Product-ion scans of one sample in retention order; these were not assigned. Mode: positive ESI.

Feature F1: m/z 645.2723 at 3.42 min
strong (>30%): 645.271
medium (5-30%): 99.045 142.130 145.102 175.040 177.048 229.140 230.101 301.124 339.116 365.276 381.275 425.236 460.212 462.188 483.219 498.503 535.094 642.288 642.355 643.285
weak (<5%): 318.136

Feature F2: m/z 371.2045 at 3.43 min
strong (>30%): 371.204
medium (5-30%): 119.049 141.054 145.006 147.044 149.035 175.113 177.004 207.064 208.074 219.023 225.078 248.064 268.178 270.141 287.111 294.212 295.150 324.156 353.037 353.120 356.119

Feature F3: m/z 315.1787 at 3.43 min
strong (>30%): 315.178
medium (5-30%): 134.089 228.043 233.033 241.069 263.104 272.042 283.070 287.122 299.127 313.197
weak (<5%): 149.057 199.113 230.037 266.902

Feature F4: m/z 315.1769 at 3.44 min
strong (>30%): 315.178
medium (5-30%): 81.073 119.014 123.099 131.087 150.060 159.000 177.162 188.110 269.081 275.120
weak (<5%): 97.027 137.093 201.055 245.060 298.124

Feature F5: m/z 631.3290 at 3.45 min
strong (>30%): 289.056 631.331
medium (5-30%): 111.114 137.138 165.131 193.082 230.052 250.092 297.282 309.286 323.700 324.147 345.099 363.246 365.262 369.176 383.277 463.200 545.330 557.351 589.353 629.327

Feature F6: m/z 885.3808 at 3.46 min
strong (>30%): 885.378
medium (5-30%): 146.062 157.097 260.104 312.128 330.147 385.175
weak (<5%): 136.075 185.093 195.069 209.089 256.137 259.081 261.121 276.092 286.107 286.155 301.120 484.172 556.246 701.293 883.432

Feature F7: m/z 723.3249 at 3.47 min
strong (>30%): 207.062 534.223 566.249 567.244
medium (5-30%): 137.058 147.047 153.053 166.083 175.036 175.095 190.050 229.139 325.124 353.112 354.142 367.251 391.190 413.133 535.226 568.255 575.238 707.435

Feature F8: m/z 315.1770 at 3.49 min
strong (>30%): 315.178
medium (5-30%): 145.045 149.012 149.062 182.996 261.087 267.119 285.110 297.072 313.162
weak (<5%): 98.979 164.069 173.117 218.116 269.128 293.139 313.108

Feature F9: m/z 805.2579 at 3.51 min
strong (>30%): 153.018 195.067 497.140
medium (5-30%): 85.027 149.057 153.054 159.120 165.087 177.021 177.054 179.034 180.035 195.029 217.052 277.088 311.091 327.080 355.074 495.135 498.157 657.179 802.339

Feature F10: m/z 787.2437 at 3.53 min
strong (>30%): 311.090 479.131
medium (5-30%): 129.057 137.054 145.047 153.020 177.088 208.056 252.079 258.101 263.046 280.062 283.087 312.099 313.085 329.156 332.166 355.094 373.262 480.146 641.189 785.453

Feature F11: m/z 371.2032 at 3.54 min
strong (>30%): 371.203
medium (5-30%): 81.072 133.057 158.993 159.072 159.113 161.017 178.054 193.035 203.010 207.068 209.049 210.969 233.106 238.051 243.040 266.100 333.147 333.885 353.066 353.080 362.070

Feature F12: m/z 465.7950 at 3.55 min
strong (>30%): 89.060 103.075 133.086 147.103 221.139
medium (5-30%): 102.066 107.075 111.068 163.074 171.110 177.119 201.161 206.131 210.115 219.128 222.065 237.155 243.161 269.171 342.196 367.094 464.291

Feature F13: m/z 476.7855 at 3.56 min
strong (>30%): 89.062 133.086 243.152 318.097 468.270
medium (5-30%): 103.075 145.024 173.097 177.105 187.038 197.164 221.138 228.107 232.126 239.137 243.121 261.154 387.219 465.175 465.797 466.302 476.783

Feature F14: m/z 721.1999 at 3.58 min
strong (>30%): 207.064
medium (5-30%): 121.100 127.037 147.042 153.015 155.036 173.130 175.042 196.069 257.144 261.111 264.104 300.066 316.058 359.146 393.249 413.126 415.172 575.170 616.151 717.393 719.252

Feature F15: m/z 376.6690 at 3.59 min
strong (>30%): 354.659 376.668
medium (5-30%): 276.131 355.159 361.270
weak (<5%): 229.117 236.131 259.121 270.074 301.132 302.149 308.125 339.132 340.662 341.156 345.689 353.664 355.960 357.156 363.659 369.678 371.086

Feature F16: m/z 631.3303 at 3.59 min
strong (>30%): 629.312 631.326
medium (5-30%): 159.031 167.077 269.113 277.209 289.041 311.104 327.082 334.252 351.247 363.244 365.269 366.209 383.264 411.095 456.227 585.329 587.351 589.347 628.329 629.380

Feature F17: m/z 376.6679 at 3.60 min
strong (>30%): 376.669
medium (5-30%): 143.092 184.090 340.656 342.405 354.652 355.155 357.158
weak (<5%): 97.074 135.092 155.106 191.089 224.987 243.088 250.105 253.129 312.225 316.165 319.131 339.654 363.173 370.670

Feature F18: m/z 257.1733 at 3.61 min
strong (>30%): 257.173
medium (5-30%): 207.140 214.914 221.181 237.029 250.999

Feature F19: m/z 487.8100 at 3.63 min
strong (>30%): 89.059 103.075 133.087 147.101 177.112 311.185
medium (5-30%): 90.063 148.103 165.084 165.110 178.116 199.125 217.123 221.138 231.066 243.155 327.209 364.706 371.751 376.661 388.733 486.220

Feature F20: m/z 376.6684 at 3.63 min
strong (>30%): 376.670
medium (5-30%): 102.069 107.051 117.090 137.133 160.055 177.009 188.008 202.112 210.069 210.922 229.040 257.098 261.136 267.136 292.131 311.083 313.082 316.062 345.656 347.880 356.148

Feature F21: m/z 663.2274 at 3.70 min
strong (>30%): 121.104 149.095 361.089
medium (5-30%): 105.065 147.065 150.099 157.112 171.112 176.071 182.108 201.110 211.085 215.105 217.047 249.070 311.149 367.183 376.100 378.143 421.279 508.693 652.235

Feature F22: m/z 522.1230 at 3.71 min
strong (>30%): 274.072 275.073 522.125
medium (5-30%): 103.075 155.100 177.113 214.041 219.169 230.047 231.052 232.126 254.138 259.076 276.073 307.275 345.343 390.849 479.138 500.746 501.248 512.813 520.283

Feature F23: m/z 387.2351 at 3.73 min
strong (>30%): 387.235
weak (<5%): 101.098 137.032 147.044 160.065 164.060 167.063 174.066 177.000 183.141 204.100 231.857 269.138 271.163 331.081 332.155 349.245 368.052 368.272 371.048 374.103 385.229

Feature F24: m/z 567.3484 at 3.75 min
strong (>30%): 567.348
medium (5-30%): 85.030 111.117 132.990 146.035 153.090 224.105 236.184 242.115 249.066 281.250 283.256 318.099 327.221 355.192 356.200 387.245 449.219 454.262 508.191 539.332 564.350

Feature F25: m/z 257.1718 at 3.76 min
strong (>30%): 257.172
weak (<5%): 122.106 135.081 149.014 187.018 189.869 197.155 223.038 239.145 241.178 244.094 252.808 255.127 255.141

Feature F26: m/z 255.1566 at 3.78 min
strong (>30%): 255.157
medium (5-30%): 167.108 196.130 208.066 239.155
weak (<5%): 239.141

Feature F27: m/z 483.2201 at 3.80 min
strong (>30%): 483.219
medium (5-30%): 89.060 115.057 129.054 145.060 153.119 167.083 169.042 173.135 200.127 203.066 208.142 221.141 225.126 259.094 259.116 297.126 317.159 408.194 435.054 455.461 469.183

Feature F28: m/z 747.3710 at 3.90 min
strong (>30%): 383.675 384.176 722.385 732.369 747.370
medium (5-30%): 207.065 246.134 341.095 355.170 369.170 374.669 375.170 384.681 441.245 478.213 609.304 647.369 692.371 720.367 723.391 728.398 745.316

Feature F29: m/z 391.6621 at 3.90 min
strong (>30%): 391.663
medium (5-30%): 100.060 136.076 146.070 151.119 154.133 166.953 180.022 202.111 210.053 211.058 232.012 246.075 283.123 304.123 338.218 349.123 360.150 363.162 376.689 377.659 382.654

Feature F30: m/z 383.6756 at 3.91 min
strong (>30%): 383.675
medium (5-30%): 368.669 369.678 374.668
weak (<5%): 109.063 130.064 136.040 225.053 230.061 238.117 260.833 295.142 304.127 313.136 314.142 326.158 332.120 340.160 354.678 370.178 375.172 375.204

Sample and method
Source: Citrus sinensis
Mass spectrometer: maXis 4G
Extract: ethanol (100%)
Material: leaf
Project: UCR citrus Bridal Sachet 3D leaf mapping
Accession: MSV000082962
